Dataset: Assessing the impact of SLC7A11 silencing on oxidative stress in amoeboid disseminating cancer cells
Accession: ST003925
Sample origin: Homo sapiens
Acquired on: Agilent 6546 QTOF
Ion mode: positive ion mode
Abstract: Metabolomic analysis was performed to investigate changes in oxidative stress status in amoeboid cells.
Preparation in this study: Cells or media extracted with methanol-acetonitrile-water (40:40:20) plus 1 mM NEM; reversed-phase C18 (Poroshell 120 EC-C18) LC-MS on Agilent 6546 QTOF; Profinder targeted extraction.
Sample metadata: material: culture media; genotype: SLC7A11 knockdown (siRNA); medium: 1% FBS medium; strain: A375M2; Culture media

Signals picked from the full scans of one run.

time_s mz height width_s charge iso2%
678 1049.914 6.6e3 4 - -
678 1140.901 6.3e3 6 - -
678 269.093 6.3e3 8 - -
679 977.916 1.1e4 7 - -
679 1140.987 8.6e3 5 - -
679 385.214 8.5e3 4 - -
679 1053.375 7.2e3 6 - -
679 1053.608 5.7e3 7 - -
680 143.071 3.5e4 4 - -
680 130.064 3.2e4 5 - -
680 117.056 2.6e4 4 - -
680 115.052 2.4e4 4 - -
680 170.057 2.2e4 3 - -
680 921.128 9.6e3 6 - -
693 130.063 2.8e4 6 - -
693 132.079 2.4e4 6 - -
693 146.058 2.2e4 7 - -
693 107.047 1.0e4 5 - -
693 143.071 7.3e3 5 - -
693 129.068 5.8e3 5 - -
693 199.069 5.5e3 4 - -
694 330.141 3.2e4 6 1 -
694 352.122 3.1e4 5 - -
694 103.053 2.5e4 7 - -
694 158.082 2.3e4 6 - -
694 146.094 1.7e4 6 - -
694 144.079 1.6e4 6 - -
694 126.053 1.6e4 6 - -
694 104.048 1.3e4 6 - -
694 117.056 1.3e4 6 - -
694 172.073 7.1e3 5 - -
694 192.099 6.8e3 5 - -
694 313.112 6.8e3 4 - -
704 243.084 1.5e4 5 - -
704 828.659 7.4e3 5 - -
704 745.844 6.5e3 5 - -
705 835.489 6.6e3 6 - -
705 211.141 6.1e3 19 - -
706 791.521 8.1e3 4 - -
707 835.548 7.4e3 7 - -
707 791.627 6.7e3 7 - -
707 791.730 5.6e3 7 - -
715 214.915 7.2e3 21 - -
718 196.904 7.6e3 18 - -
720 1606.121 5.8e3 8 - -
721 130.071 9.7e3 5 - -
722 117.055 3.2e4 7 - -
722 107.047 2.2e4 7 - -
722 217.130 1.8e4 5 - -
722 203.115 1.8e4 7 - -
722 263.135 1.6e4 6 - -
722 619.198 1.6e4 6 - -
722 131.047 1.3e4 6 - -
722 192.099 1.2e4 6 - -
722 104.055 1.2e4 6 - -
722 603.226 1.0e4 5 - -
723 172.073 3.1e4 7 - -
723 129.068 2.9e4 6 - -
723 105.043 1.4e4 6 - -
723 505.037 1.3e4 6 - -
723 144.078 1.0e4 6 - -
723 329.077 6.8e3 6 - -
723 647.196 6.8e3 4 - -
729 214.914 6.9e3 16 - -
732 158.958 6.9e3 15 - -
735 700.165 8.6e3 21 - -
736 196.904 6.9e3 18 - -
747 657.224 1.5e4 22 - -
750 292.098 5.8e3 11 - -
751 274.087 7.9e3 21 - -
751 658.226 6.9e3 11 - -
772 385.140 3.8e4 6 1 -
773 1225.188 9.7e3 6 - -
773 1429.704 9.7e3 9 - -
773 1222.508 9.6e3 6 - -
773 1225.589 9.5e3 7 - -
773 1430.184 6.4e3 4 - -
773 1425.193 6.3e3 7 3 -
774 1069.406 3.7e4 6 2 -
774 950.809 2.2e4 6 - -
774 1426.035 2.2e4 8 - -
774 1070.031 2.0e4 8 - -
774 950.694 1.9e4 6 3 -
774 1072.281 1.7e4 7 - -
774 1425.373 1.7e4 7 3 -
774 1069.154 1.6e4 5 1 -
774 1221.749 1.5e4 7 - -
774 1225.603 1.5e4 8 - -
774 1225.314 1.4e4 7 - -
774 1429.363 1.4e4 6 - -
774 1225.170 1.3e4 6 - -
774 950.583 1.3e4 6 3 -
774 1072.404 1.2e4 6 - -
774 1227.746 1.1e4 6 - -
774 1247.607 1.1e4 4 - -
774 1225.477 1.0e4 7 - -
774 1429.203 9.7e3 6 3 -
774 1227.595 9.5e3 6 - -
774 1074.397 9.3e3 7 - -
774 953.363 9.0e3 4 - -
774 1072.147 8.8e3 5 2 -
774 1426.533 8.8e3 7 - -
774 1074.529 8.1e3 6 - -
774 1426.412 7.9e3 5 - -
774 1225.892 7.7e3 10 - -
774 1226.028 6.6e3 7 - -
774 1455.377 6.6e3 4 - -
774 953.140 6.4e3 5 - -
774 1455.181 6.3e3 7 - -
774 1247.584 6.2e3 7 - -
774 1228.183 5.7e3 5 - -
774 1222.815 5.7e3 4 - -
775 1221.890 2.9e4 6 1 -
775 1222.751 2.7e4 7 - -
775 1069.282 2.5e4 8 2 -
775 1425.698 2.3e4 7 1 -
775 1425.728 1.8e4 6 - -
775 1225.460 1.8e4 7 - -
775 1426.373 1.7e4 6 - -
775 951.140 1.6e4 6 - -
775 1070.155 1.5e4 7 - -
775 1429.531 1.4e4 11 - -
775 291.115 1.4e4 5 - -
775 1225.743 1.3e4 7 - -
775 1247.453 1.1e4 7 - -
775 1227.731 1.1e4 7 - -
775 1227.883 1.0e4 6 - -
775 1225.759 9.9e3 8 - -
775 1074.153 9.1e3 5 2 -
775 1072.024 8.5e3 5 2 -
775 1228.016 8.2e3 6 - -
775 1433.190 7.8e3 16 - -
775 1429.401 7.7e3 4 - -
775 1455.202 7.5e3 8 - -
775 1455.356 7.3e3 6 - -
775 1227.307 7.2e3 5 1 -
775 1430.044 6.7e3 7 - -
775 1455.515 6.5e3 5 - -
775 1430.025 6.2e3 9 - -
775 1429.731 6.0e3 7 - -
776 1429.867 9.5e3 10 - -
776 1072.159 8.8e3 5 2 -
776 1197.883 8.0e3 5 - -
776 1228.036 6.8e3 7 - -
776 1458.857 6.2e3 6 - -
776 1433.039 6.0e3 4 - -
776 1223.169 5.9e3 6 - -
776 1225.341 5.9e3 6 - -
776 1225.909 5.7e3 8 - -
776 1432.207 5.6e3 5 1 -
777 1070.054 1.1e4 9 - -
777 1426.071 9.2e3 9 - -
777 1432.865 6.7e3 6 - -
777 1228.167 6.6e3 7 - -
777 1459.038 5.9e3 11 - -
777 1197.742 5.7e3 5 - -
778 581.163 2.1e4 11 1 -
778 1084.906 6.7e3 7 2 -
778 1228.609 6.7e3 6 - -
778 1245.464 5.7e3 9 - -
779 1240.182 1.6e4 11 - -
779 1446.697 7.8e3 7 - -
779 603.144 6.5e3 7 - -
780 1240.038 1.6e4 9 - -
780 1240.327 1.5e4 9 - -
780 1085.282 1.5e4 8 - -
780 1240.609 1.0e4 12 - -
780 1085.161 1.0e4 13 - -
780 1085.303 9.3e3 6 - -
780 1446.717 8.2e3 14 - -
780 1085.675 8.0e3 8 - -
780 1239.764 7.8e3 7 - -
780 1447.046 7.1e3 11 - -
780 964.811 6.8e3 8 - -
780 1085.658 6.5e3 6 - -
781 1240.057 1.3e4 6 - -
781 1240.482 1.2e4 10 - -
781 1239.891 1.2e4 9 - -
781 1239.908 1.1e4 9 - -
781 425.130 1.0e4 8 - -
781 1085.026 9.2e3 10 2 -
781 1240.626 9.1e3 5 - -
781 1239.744 7.8e3 12 - -
781 1243.460 7.0e3 4 - -
781 1239.920 6.2e3 11 - -
782 277.136 1.0e4 5 - -
782 1085.042 7.8e3 11 2 -
782 1446.389 6.7e3 11 2 -
782 1450.372 5.5e3 11 - -
782 1447.199 5.5e3 7 - -
783 1085.419 1.2e4 12 - -
783 1240.343 9.8e3 10 - -
783 1446.544 8.8e3 10 - -
783 1446.368 6.5e3 9 2 -
787 371.233 1.9e4 6 - -
792 389.244 7.3e3 12 - -
803 338.151 1.1e4 4 - -
804 158.958 8.1e3 48 - -
805 367.126 3.1e4 6 1 -
805 346.252 3.0e4 5 - -
805 389.106 1.6e4 6 - -
806 290.112 1.8e4 6 - -
807 269.131 7.4e3 7 - -
809 190.083 1.1e4 4 - -
810 371.234 2.4e4 5 - -
813 153.997 1.1e4 7 - -
813 359.119 9.2e3 5 - -
813 1091.210 8.7e3 6 1 -
813 555.022 6.4e3 6 - -
813 403.074 6.4e3 8 - -
813 729.126 5.5e3 7 - -
814 1041.233 3.9e4 6 1 39
814 735.138 3.2e4 7 1 20
814 253.127 2.6e4 7 1 -
814 239.075 2.5e4 7 - -
814 883.101 2.3e4 7 1 -
814 142.029 2.3e4 8 - -
814 346.085 2.2e4 5 2 -
814 707.140 2.1e4 6 1 -
814 362.087 1.9e4 5 2 -
814 266.543 1.6e4 7 2 -
814 181.070 1.5e4 8 - -
814 251.111 1.5e4 7 - -
814 494.133 1.4e4 7 1 -
814 274.557 1.3e4 6 - -
814 1063.215 1.3e4 7 1 34
814 753.144 1.3e4 8 1 -
814 1025.254 1.3e4 6 1 60
814 433.589 1.3e4 5 - -
814 510.160 1.0e4 5 - -
814 213.134 9.3e3 6 - -
814 1375.343 8.8e3 6 - -
814 1403.321 8.7e3 6 1 -
814 354.098 8.4e3 5 - -
814 516.101 8.3e3 6 - -
814 433.613 8.2e3 5 - -
814 187.026 8.2e3 6 - -
814 884.115 7.9e3 6 - -
814 159.089 7.7e3 7 - -
814 138.020 7.5e3 7 - -
814 669.192 7.0e3 5 - -
814 346.057 6.9e3 5 - -
814 1245.184 6.2e3 4 - -
814 143.061 6.0e3 5 - -
814 116.050 5.5e3 5 - -
815 1069.230 2.2e4 6 1 36
815 549.007 1.9e4 9 - -
815 345.052 1.7e4 7 - -
815 532.080 1.5e4 6 1 -
815 1375.322 1.3e4 6 1 57
815 217.060 9.7e3 7 - -
815 130.062 8.4e3 7 - -
815 214.014 8.4e3 9 - -
815 301.062 7.5e3 5 - -
815 204.003 7.2e3 5 - -
815 1085.196 7.0e3 5 - -
815 679.144 6.7e3 5 - -
815 198.949 6.6e3 8 - -
815 1426.283 6.6e3 6 1 -
815 291.112 5.9e3 6 - -
815 340.076 5.8e3 4 - -
815 533.032 5.5e3 7 - -
815 395.037 5.5e3 4 - -
815 1058.739 5.4e3 4 - -
816 367.126 2.2e4 5 - -
816 1425.300 7.8e3 11 1 -
816 103.052 6.7e3 7 - -
816 1092.205 6.2e3 5 - -
816 170.042 6.1e3 6 - -
816 159.009 5.6e3 7 - -
817 419.051 1.8e4 11 - -
817 186.019 1.6e4 10 - -
818 320.155 2.9e4 6 1 -
821 398.125 2.4e4 5 - -
823 333.245 1.7e4 7 - -
826 687.203 5.9e3 41 - -
829 226.176 2.7e4 5 - -
829 244.186 1.1e4 5 - -
830 198.182 3.2e4 7 1 -
830 163.145 5.6e3 5 - -
834 488.290 7.1e3 4 - -
835 471.212 2.8e4 13 1 -
836 471.176 3.2e4 6 1 -
843 116.939 5.4e3 97 - -
851 709.186 1.5e4 12 1 -
851 447.285 9.9e3 16 - -
852 353.111 7.6e3 10 - -
854 289.136 6.0e3 10 - -
855 158.958 8.6e3 150 - -
858 424.105 2.8e4 6 1 -
858 536.275 1.8e4 5 - -
858 514.293 8.9e3 5 - -
860 196.904 1.7e4 142 - -
861 242.280 2.2e4 5 1 -
861 118.919 1.4e4 142 - -
861 589.444 1.1e4 12 1 -
862 360.268 5.7e3 4 - -
863 496.332 6.0e3 48 - -
864 611.426 1.6e4 19 1 -
866 102.924 6.3e3 108 - -
868 608.225 2.0e4 6 1 -
868 664.191 1.2e4 6 - -
868 345.081 1.0e4 6 - -
868 710.188 5.5e3 9 - -
869 626.234 1.1e4 6 - -
872 337.194 6.4e3 8 - -
874 627.642 7.6e3 173 - -
875 523.172 2.3e4 6 1 -
881 212.115 6.9e3 5 - -
881 518.313 5.8e3 46 - -
882 382.192 7.3e3 6 - -
883 320.253 3.2e4 5 1 -
883 147.078 1.3e4 6 - -
883 119.084 6.3e3 5 - -
883 709.186 5.6e3 47 - -
884 336.248 1.4e4 6 1 -
884 191.103 6.4e3 4 - -
887 365.187 6.2e3 10 - -
889 557.212 8.6e3 6 - -
890 539.386 6.4e3 26 - -
892 274.270 2.5e4 6 1 -
892 453.204 1.3e4 7 - -
893 338.337 3.2e4 8 1 -
893 213.143 1.6e4 6 - -
893 313.353 1.1e4 11 - -
893 320.327 5.4e3 10 - -
894 377.345 1.8e4 8 1 -
894 301.280 9.0e3 6 - -
894 240.228 8.8e3 6 - -
896 318.296 1.9e4 6 - -
896 340.277 9.1e3 5 - -
896 353.225 5.4e3 7 - -
897 565.181 5.9e3 5 - -
898 539.145 1.7e4 6 1 -
900 453.181 7.8e3 5 - -
900 362.321 6.0e3 6 - -
903 335.100 1.1e4 20 - -
905 249.218 2.2e4 14 1 -
906 240.229 1.1e4 8 - -
907 365.272 2.9e4 6 1 -
907 505.328 2.0e4 14 1 -
907 399.193 1.5e4 19 1 -
907 343.290 9.7e3 6 - -
908 214.915 2.4e4 184 - -
908 353.225 1.1e4 10 - -
909 293.168 5.7e3 18 - -
911 523.173 3.5e4 7 1 -
911 236.897 9.0e3 159 - -
912 583.247 7.2e3 5 - -
913 339.173 5.4e3 5 - -
914 451.224 6.9e3 6 - -
917 353.384 6.0e3 9 - -
919 250.174 1.4e4 11 - -
920 466.235 1.4e4 5 - -
920 773.264 9.4e3 6 1 -
921 397.178 1.6e4 12 1 -
922 649.222 1.5e4 7 - -
923 441.203 9.9e3 6 - -
924 471.213 8.7e3 23 - -
925 261.221 1.8e4 6 1 -
926 458.342 5.6e3 4 - -
928 301.071 1.3e4 6 - -
928 706.137 5.4e3 11 - -
929 638.150 1.9e4 10 1 -
929 320.200 9.1e3 8 - -
929 700.120 6.3e3 8 1 -
930 684.155 4.0e4 9 1 14
930 614.173 1.3e4 11 1 -
930 1253.310 5.5e3 7 1 -
930 1231.336 5.5e3 7 1 64
931 435.149 2.9e4 10 1 -
931 426.158 7.7e3 7 - -
931 1231.326 6.7e3 7 1 -
931 327.561 5.6e3 11 - -
937 214.250 2.3e4 7 - -
938 664.194 3.6e4 6 1 13
938 1162.618 6.4e3 10 1 -
940 367.131 9.9e3 7 - -
940 488.264 5.7e3 4 - -
941 472.297 3.5e4 6 1 -
941 453.071 3.2e4 6 1 -
941 414.295 1.5e4 6 1 -
941 432.306 1.5e4 6 1 -
941 494.279 6.6e3 7 - -
941 274.094 5.7e3 6 - -
943 230.245 2.4e4 6 1 -
943 523.174 7.1e3 6 - -
944 547.236 5.4e3 5 - -
945 381.184 2.2e4 9 1 -
947 387.316 7.9e3 6 - -
948 228.265 7.7e3 6 - -
952 435.230 7.9e3 7 - -
954 611.238 2.2e4 7 1 -
954 409.175 7.9e3 7 - -
954 391.204 6.4e3 7 - -
956 467.154 2.8e4 6 1 -
956 387.137 6.6e3 6 - -
959 158.152 3.2e4 6 - -
959 272.255 1.9e4 8 1 -
959 294.237 1.2e4 7 1 -
